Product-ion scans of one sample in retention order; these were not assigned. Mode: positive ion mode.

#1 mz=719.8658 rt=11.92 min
[226.951/100 362.929/46 243.943/30 310.928/28 270.981/27 378.927/25 242.942/24 294.938/23 158.965/22 688.397/22]

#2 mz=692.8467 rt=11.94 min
[226.950/100 294.942/37 200.952/37 352.901/37 216.925/36 158.968/33 362.933/29 270.983/22 336.925/22 155.142/21]

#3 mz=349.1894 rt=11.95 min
[349.184/100 148.124/17 230.055/15 235.129/8]

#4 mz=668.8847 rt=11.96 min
[226.953/100 362.927/93 430.919/53 158.967/37 498.912/29 609.295/21 294.945/19 437.904/19 268.944/19 598.853/18]

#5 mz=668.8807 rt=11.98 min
[226.952/100 498.902/39 362.929/37 158.961/34 666.347/28 261.146/25 463.899/24 431.919/24 634.861/24 326.900/24]

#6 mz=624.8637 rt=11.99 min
[226.953/100 216.925/50 158.966/42 286.962/33 479.803/25 226.919/22 295.096/21 198.987/18 200.957/17 298.153/17]

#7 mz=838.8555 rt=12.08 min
[430.917/100 226.952/98 362.928/83 294.942/30 498.900/26 499.904/20 566.893/17 158.964/14 173.078/13 432.924/12]

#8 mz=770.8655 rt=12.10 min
[226.952/100 362.928/69 430.918/31 294.941/26 158.968/10 702.885/9 498.900/7 364.930/5 566.905/4 243.944/4]

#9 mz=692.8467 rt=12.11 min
[226.953/100 352.898/32 284.909/19 216.924/18 218.927/16 277.189/15 539.344/14 200.957/14 422.890/14 691.341/13]

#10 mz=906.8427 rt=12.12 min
[226.952/100 430.916/83 362.927/72 566.890/57 498.903/28 499.913/18 294.948/18 158.963/16 634.874/15 770.851/15]

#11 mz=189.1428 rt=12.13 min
[134.097/100 149.121/81 135.101/32 160.111/24 173.111/23 150.121/16 174.117/15 175.134/15 147.954/14 148.112/13]

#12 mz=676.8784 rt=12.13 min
[336.928/100 404.920/93 469.922/47 472.903/44 540.876/42 430.912/42 270.975/40 226.951/39 200.952/28 158.967/27]

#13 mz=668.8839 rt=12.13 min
[226.951/100 362.929/47 430.916/31 566.894/19 294.943/17 434.895/16 394.884/14 227.961/14 479.228/13 243.934/13]

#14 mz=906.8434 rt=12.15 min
[226.951/100 430.912/95 498.900/54 362.925/52 566.892/32 294.940/25 431.914/15 636.869/11 338.981/11 364.032/11]

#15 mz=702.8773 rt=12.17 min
[226.953/100 362.928/23 430.912/15 294.939/12 158.967/9 363.930/4 227.955/3 159.978/3 228.958/3 544.882/3]

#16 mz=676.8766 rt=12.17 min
[336.929/100 200.953/45 404.914/44 158.961/40 472.906/38 673.395/33 226.954/26 265.962/24 434.895/19 294.943/17]

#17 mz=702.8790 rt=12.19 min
[226.953/100 362.930/27 158.967/14 294.941/10 430.914/9 363.932/4 498.911/3 669.342/3 431.916/3 179.078/3]

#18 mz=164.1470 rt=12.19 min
[135.105/100 134.098/49 149.121/21 136.108/19 150.125/10 119.072/9 148.112/9 107.073/8 122.093/8 146.096/7]

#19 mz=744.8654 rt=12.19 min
[404.919/100 472.907/62 336.928/59 200.949/51 540.893/50 265.962/28 226.950/25 608.883/24 469.924/20 473.931/20]

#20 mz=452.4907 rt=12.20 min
[201.217/100 379.109/98 319.005/91 299.182/89 226.956/83 316.188/83 200.200/78 228.229/75 249.153/73 204.921/68]

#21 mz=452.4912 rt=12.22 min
[228.236/100 226.955/97 405.253/90 298.311/79 158.967/76 330.121/71 177.086/69 395.220/69 256.290/68 224.095/63]

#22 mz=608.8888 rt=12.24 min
[200.953/100 226.955/17 336.927/11 129.987/8 134.999/8 282.157/8 158.965/8 202.963/7 264.932/7 265.966/7]

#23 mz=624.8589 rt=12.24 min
[226.952/100 216.924/28 200.951/22 158.965/21 572.323/15 218.931/14 217.935/12 90.976/12 555.462/12 148.938/12]

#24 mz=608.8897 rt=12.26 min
[200.952/100 226.955/24 270.984/14 265.964/12 336.934/11 129.994/10 158.966/10 201.951/10 268.944/9 202.954/9]

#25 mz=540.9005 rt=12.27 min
[200.953/100 158.963/55 129.989/29 132.986/20 226.948/17 181.086/12 340.360/10 270.980/10 298.910/9 366.893/9]

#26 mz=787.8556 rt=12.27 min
[226.954/100 446.899/41 294.955/34 362.921/31 242.922/31 378.920/26 379.917/26 158.962/25 367.240/25 243.945/22]

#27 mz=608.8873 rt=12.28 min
[200.952/100 336.929/37 265.963/25 226.952/19 158.964/17 270.983/15 135.005/13 177.017/11 198.960/10 284.295/10]

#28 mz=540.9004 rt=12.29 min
[200.954/100 336.929/60 226.955/56 270.979/46 268.939/30 135.006/26 129.988/24 265.965/22 271.988/21 158.964/20]

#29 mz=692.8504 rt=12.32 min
[226.952/100 216.924/43 200.955/38 336.927/34 158.965/24 284.907/24 218.919/22 294.938/18 472.903/18 352.900/17]

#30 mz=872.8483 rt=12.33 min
[226.952/100 362.921/26 430.912/23 634.876/20 472.914/18 355.325/15 469.920/15 422.881/14 642.951/14 243.934/14]

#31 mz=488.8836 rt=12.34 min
[158.965/100 487.350/29 129.992/22 197.080/19 144.931/18 226.956/18 174.955/17 153.096/16 90.978/15 216.922/15]

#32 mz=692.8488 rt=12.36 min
[226.953/100 362.931/50 270.978/36 216.920/34 200.956/30 284.919/24 352.890/24 266.967/20 430.922/20 258.912/19]

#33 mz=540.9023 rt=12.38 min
[200.954/100 226.953/25 265.963/22 134.999/17 132.988/13 193.089/12 167.065/12 494.819/12 201.124/11 249.184/10]

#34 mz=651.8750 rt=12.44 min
[226.950/100 243.941/30 325.064/28 270.980/26 132.984/23 191.106/20 362.922/20 404.911/19 310.898/18 200.958/15]

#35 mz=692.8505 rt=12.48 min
[226.951/100 352.893/69 216.922/66 294.941/48 420.880/43 158.965/41 354.886/32 218.915/30 434.907/28 488.989/24]

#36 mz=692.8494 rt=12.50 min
[226.955/100 216.922/57 200.951/48 352.895/46 336.931/33 265.961/31 572.863/18 294.927/18 353.007/18 90.974/17]

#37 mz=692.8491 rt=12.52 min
[226.950/100 336.928/68 352.897/43 294.938/39 216.922/32 135.009/26 200.956/23 174.939/22 355.202/22 512.830/21]

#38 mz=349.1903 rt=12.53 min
[240.055/100 161.138/93 333.163/85 317.222/83 247.125/81 129.985/68 226.051/33]

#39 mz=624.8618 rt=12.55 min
[226.952/100 216.924/97 200.953/50 158.967/49 294.938/26 218.922/26 270.975/22 281.129/18 238.934/17 349.200/17]

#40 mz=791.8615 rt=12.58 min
[226.952/100 158.966/55 200.956/47 362.923/39 294.935/32 430.919/28 770.849/27 363.939/21 401.951/21 381.082/20]

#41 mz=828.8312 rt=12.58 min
[226.949/100 420.883/48 430.917/36 362.927/32 270.978/32 488.888/30 498.909/30 540.896/22 227.976/18 404.931/17]

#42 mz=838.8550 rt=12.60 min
[362.928/100 226.953/98 430.915/97 498.907/35 294.939/17 431.918/14 227.004/11 158.960/11 634.890/11 702.845/9]

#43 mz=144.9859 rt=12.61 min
[103.956/100 121.969/32 131.961/29 105.953/20 91.041/18 123.961/15 118.067/15 132.069/15 131.059/11 133.967/11]

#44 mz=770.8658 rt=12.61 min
[226.953/100 430.916/50 362.930/46 294.942/33 158.966/11 227.957/10 498.899/10 363.931/10 431.917/7 364.944/6]

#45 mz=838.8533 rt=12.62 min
[362.929/100 226.953/99 430.917/88 498.898/41 294.942/26 566.889/18 158.966/17 228.954/13 770.853/12 431.920/11]

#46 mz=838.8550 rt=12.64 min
[430.915/100 362.926/77 226.952/69 498.900/23 294.941/19 566.882/12 634.881/9 431.929/8 265.954/8 507.136/7]

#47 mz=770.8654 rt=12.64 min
[226.953/100 430.913/56 362.928/54 158.965/22 294.940/13 566.894/13 227.956/12 498.902/10 363.936/10 431.922/7]

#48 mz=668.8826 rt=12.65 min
[226.952/100 430.911/33 566.892/33 466.915/18 362.922/18 498.901/17 394.883/16 294.938/13 662.829/13 228.954/12]

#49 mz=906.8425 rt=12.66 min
[430.915/100 362.928/68 498.902/52 226.952/48 566.888/30 635.879/16 227.954/14 294.938/14 702.885/12 369.196/11]

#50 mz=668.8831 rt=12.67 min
[226.952/100 566.873/28 394.884/26 430.918/25 477.405/20 123.040/19 362.937/19 484.979/18 498.906/17 634.894/17]

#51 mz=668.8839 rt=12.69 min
[226.952/100 430.913/52 362.927/48 498.893/33 294.933/28 158.962/28 566.904/25 404.929/18 363.922/18 227.961/17]

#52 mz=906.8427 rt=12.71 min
[430.916/100 362.928/82 226.952/78 498.899/78 566.890/42 634.890/28 431.926/23 158.965/22 363.942/13 265.979/12]

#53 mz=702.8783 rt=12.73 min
[226.953/100 362.927/32 294.943/14 430.915/13 158.964/11 227.956/9 363.935/7 498.905/3 294.892/3 354.902/3]

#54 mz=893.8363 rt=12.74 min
[226.954/100 430.913/48 420.891/48 556.863/42 158.962/32 362.919/28 498.903/28 244.927/22 338.982/20 341.048/19]

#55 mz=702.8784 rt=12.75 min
[226.952/100 362.931/19 430.915/11 158.965/10 294.941/8 227.956/6 498.914/4 228.967/3 295.942/2 495.869/2]

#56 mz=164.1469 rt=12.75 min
[135.105/100 134.097/63 149.121/22 148.114/15 120.082/14 119.071/14 121.090/14 146.097/11 147.103/9 149.062/9]

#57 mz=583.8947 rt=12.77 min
[226.953/100 158.964/39 243.938/32 174.934/25 242.931/24 312.265/19 243.969/19 381.126/19 216.926/18 200.955/18]

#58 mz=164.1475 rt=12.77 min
[135.104/100 134.097/63 149.119/22 148.113/21 164.145/19 120.080/17 136.106/13 119.062/11 121.089/10 135.032/7]

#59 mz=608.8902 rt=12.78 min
[200.952/100 226.949/35 336.929/17 270.984/14 606.405/10 398.824/9 362.923/9 159.975/9 135.000/9 154.060/9]

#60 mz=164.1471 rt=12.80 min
[135.105/100 134.097/52 149.120/34 164.146/30 136.109/19 120.081/18 121.089/11 148.113/11 93.055/8 162.132/6]

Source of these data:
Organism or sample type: Acropora yongei
Instrument: maXis
Preparation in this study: Coral tissue extracted in 70% methanol, amitriptyline standard added, methanol blanks on 96-well plates; UPLC C18 with maXis Q-TOF, positive ESI, data-dependent MS/MS.
Method: C18 UPLC, positive ESI, maXis Q-TOF
Material: coral tissue extract
Extract: 70% methanol
Title: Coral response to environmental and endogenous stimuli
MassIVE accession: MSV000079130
